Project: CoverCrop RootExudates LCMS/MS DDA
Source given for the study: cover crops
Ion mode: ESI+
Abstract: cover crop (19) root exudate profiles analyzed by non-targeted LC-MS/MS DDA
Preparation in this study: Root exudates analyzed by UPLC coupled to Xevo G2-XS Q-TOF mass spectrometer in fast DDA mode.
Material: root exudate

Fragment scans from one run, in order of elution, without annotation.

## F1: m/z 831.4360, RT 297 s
#	m/z (Th)	int
1	153.094	111
2	207.138	301
3	219.136	90
4	235.171	300
5	237.153	94
6	247.169	999
7	248.173	120
8	255.154	57
9	255.167	86
10	265.182	814
11	266.190	125
12	283.186	165
13	283.204	74
14	381.465	51
15	519.337	63
16	537.334	94
17	537.349	226
18	538.347	118

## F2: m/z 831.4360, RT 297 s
#	m/z (Th)	int
1	159.138	188
2	207.139	524
3	208.140	77
4	235.176	130
5	236.173	62
6	237.150	235
7	247.172	920
8	255.159	89
9	265.181	999
10	283.191	450
11	284.189	179
12	377.182	65
13	537.344	380
14	538.346	83
15	575.128	66
16	628.243	62
17	733.368	86
18	831.448	217

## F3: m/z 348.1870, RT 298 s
#	m/z (Th)	int
1	107.091	99
2	123.050	129
3	135.051	101
4	201.129	99
5	235.092	104
6	249.212	104
7	256.206	999
8	257.209	291
9	284.205	119
10	288.206	109
11	302.207	247
12	303.168	235
13	303.228	124
14	307.155	646
15	330.205	151
16	330.218	173
17	331.212	216
18	348.186	106

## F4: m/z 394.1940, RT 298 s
#	m/z (Th)	int
1	112.115	68
2	117.039	69
3	121.067	57
4	194.079	104
5	194.089	110
6	195.095	65
7	251.158	58
8	311.238	49
9	312.095	49
10	332.215	134
11	332.227	95
12	332.248	73
13	348.221	68
14	355.160	48
15	360.186	50
16	376.209	999
17	376.232	96
18	377.219	178

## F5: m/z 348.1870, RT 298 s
#	m/z (Th)	int
1	109.102	212
2	143.094	263
3	153.079	215
4	165.062	239
5	165.070	186
6	174.062	227
7	202.148	223
8	214.100	223
9	256.199	255
10	256.212	255
11	302.208	462
12	302.222	200
13	304.116	200
14	307.151	999
15	308.153	207
16	320.231	200
17	330.203	423
18	331.212	200

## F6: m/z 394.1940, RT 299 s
#	m/z (Th)	int
1	114.095	172
2	121.102	118
3	152.073	139
4	194.080	239
5	243.180	103
6	279.789	221
7	298.188	118
8	309.192	103
9	310.158	200
10	332.211	167
11	332.237	118
12	338.199	128
13	354.132	128
14	358.214	226
15	376.206	999
16	376.228	241
17	377.205	123
18	377.220	275

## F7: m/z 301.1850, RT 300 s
#	m/z (Th)	int
1	69.051	479
2	95.082	342
3	95.091	488
4	107.090	505
5	131.084	351
6	133.104	437
7	143.085	843
8	155.091	479
9	158.103	437
10	159.124	325
11	161.094	325
12	171.119	488
13	185.083	999
14	215.102	556
15	227.182	394
16	238.132	496
17	249.145	531
18	265.152	745

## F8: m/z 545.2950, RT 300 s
#	m/z (Th)	int
1	89.060	568
2	99.046	414
3	103.040	999
4	103.045	399
5	133.085	918
6	133.095	626
7	207.116	376
8	235.138	491
9	236.078	838
10	342.081	376
11	354.123	414
12	364.148	385
13	379.092	982
14	397.091	414
15	439.228	530
16	458.159	414
17	501.083	453
18	508.222	587

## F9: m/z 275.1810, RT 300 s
#	m/z (Th)	int
1	84.044	46
2	105.072	73
3	111.056	999
4	112.068	51
5	167.096	48
6	168.002	40
7	187.073	45
8	189.097	44
9	193.132	292
10	193.140	159
11	229.063	40
12	258.230	103

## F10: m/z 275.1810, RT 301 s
#	m/z (Th)	int
1	111.054	999
2	112.059	98
3	159.126	74
4	176.105	49
5	193.131	188
6	193.145	177
7	195.025	49
8	197.140	47
9	215.050	67
10	218.121	77
11	230.121	73
12	231.181	57
13	234.198	53
14	235.137	59

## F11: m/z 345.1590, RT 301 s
#	m/z (Th)	int
1	119.105	250
2	140.076	214
3	143.087	313
4	162.074	214
5	175.099	235
6	175.112	224
7	188.114	532
8	205.110	240
9	206.058	193
10	215.127	459
11	218.157	209
12	228.093	292
13	269.045	313
14	287.143	999
15	287.188	214
16	290.050	219
17	305.178	464
18	327.199	522

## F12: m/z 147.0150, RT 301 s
#	m/z (Th)	int
1	65.030	76
2	77.042	100
3	91.054	999
4	91.061	217
5	92.054	49
6	92.062	62
7	93.059	49
8	101.035	116
9	105.949	57
10	115.050	124
11	116.054	49
12	117.066	49
13	119.084	283
